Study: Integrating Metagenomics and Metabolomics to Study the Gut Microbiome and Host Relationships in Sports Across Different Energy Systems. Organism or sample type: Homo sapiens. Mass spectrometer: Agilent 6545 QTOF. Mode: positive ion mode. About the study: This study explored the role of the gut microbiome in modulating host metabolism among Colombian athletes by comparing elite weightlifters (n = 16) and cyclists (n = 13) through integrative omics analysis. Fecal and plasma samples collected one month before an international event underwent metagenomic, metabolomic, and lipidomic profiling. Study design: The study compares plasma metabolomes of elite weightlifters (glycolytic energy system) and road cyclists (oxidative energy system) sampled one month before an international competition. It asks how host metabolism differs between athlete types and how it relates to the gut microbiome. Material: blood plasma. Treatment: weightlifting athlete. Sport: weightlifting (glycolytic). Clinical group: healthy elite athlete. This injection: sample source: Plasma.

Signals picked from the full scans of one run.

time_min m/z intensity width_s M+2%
15.29 734.641 2.0e3 9 -
15.29 816.699 1.8e3 16 -
15.29 239.149 1.5e3 7 -
15.29 590.452 1.4e3 5 -
15.30 600.483 5.3e3 7 -
15.30 826.486 5.3e3 39 -
15.30 371.245 2.8e3 33 -
15.30 403.378 2.7e3 14 -
15.30 299.259 2.6e3 4 -
15.30 447.405 2.3e3 14 -
15.30 774.655 2.2e3 15 -
15.30 907.492 1.9e3 18 -
15.30 533.383 1.3e3 6 -
15.30 536.164 1.3e3 7 -
15.32 754.573 5.8e3 34 -
15.32 743.537 2.6e3 23 -
15.32 377.343 2.4e3 7 -
15.32 778.574 2.1e3 36 -
15.32 905.426 1.7e3 26 -
15.32 256.264 1.7e3 5 -
15.32 801.681 1.7e3 16 -
15.32 772.037 1.6e3 22 -
15.32 485.387 1.5e3 7 -
15.34 521.421 5.9e3 12 -
15.34 628.501 4.9e3 6 -
15.34 395.352 2.5e3 10 -
15.34 656.496 1.4e3 10 -
15.34 777.583 1.3e3 10 -
15.34 797.470 1.3e3 8 -
15.35 730.591 2.9e3 83 -
15.35 437.363 2.4e3 6 -
15.35 764.598 2.1e3 46 -
15.35 283.263 1.5e3 6 -
15.37 742.536 6.2e3 21 -
15.37 821.587 2.9e3 19 -
15.37 789.676 2.0e3 12 -
15.37 503.376 1.9e3 27 -
15.37 678.506 1.7e3 19 -
15.37 865.486 1.7e3 17 -
15.37 776.614 1.6e3 9 -
15.37 775.649 1.6e3 16 -
15.37 842.464 1.5e3 22 -
15.37 851.569 1.4e3 8 -
15.39 772.616 8.1e3 100 -
15.39 584.474 6.0e3 5 -
15.39 823.470 4.8e3 25 -
15.39 185.078 4.4e3 68 -
15.39 133.086 3.7e3 172 -
15.39 417.372 3.5e3 4 -
15.39 829.612 2.0e3 27 -
15.39 840.627 1.5e3 10 -
15.39 468.389 1.3e3 8 -
15.40 264.269 5.5e3 37 -
15.40 803.495 3.3e3 31 -
15.40 435.383 2.9e3 6 -
15.40 824.513 2.0e3 6 -
15.40 828.488 1.4e3 8 -
15.40 773.045 1.4e3 8 -
15.42 540.447 7.5e3 5 -
15.42 717.590 5.9e3 68 -
15.42 732.033 2.2e3 22 -
15.42 77.039 1.8e3 7 -
15.42 402.358 1.7e3 27 -
15.42 372.244 1.6e3 10 -
15.44 826.560 2.4e3 11 -
15.45 719.577 3.9e3 98 -
15.45 720.585 3.0e3 46 -
15.45 771.527 2.7e3 20 -
15.45 104.107 2.6e3 28 -
15.45 841.457 2.5e3 27 -
15.45 755.593 2.3e3 12 -
15.45 842.492 1.5e3 7 -
15.45 719.536 1.4e3 4 -
15.47 496.421 6.7e3 6 -
15.47 753.561 2.4e3 13 -
15.47 824.649 2.3e3 68 -
15.47 735.627 1.4e3 15 -
15.48 125.000 7.0e3 63 -
15.48 535.399 5.0e3 5 -
15.48 766.533 4.7e3 20 -
15.48 758.026 1.8e3 21 -
15.48 393.322 1.6e3 12 -
15.48 103.956 1.4e3 7 -
15.50 452.395 7.4e3 5 -
15.50 739.517 6.0e3 23 -
15.50 823.508 3.4e3 20 -
15.50 435.370 2.8e3 8 -
15.50 343.286 2.3e3 23 -
15.50 299.258 2.2e3 5 -
15.50 801.487 1.9e3 14 -
15.50 748.580 1.9e3 23 -
15.50 87.936 1.6e3 18 -
15.50 739.573 1.5e3 10 -
15.52 223.064 8.4e3 4 -
15.52 355.070 6.9e3 4 -
15.52 554.177 5.5e3 8 -
15.52 537.414 3.9e3 7 -
15.52 821.592 3.7e3 10 -
15.52 281.051 3.1e3 11 -
15.52 741.591 1.8e3 18 -
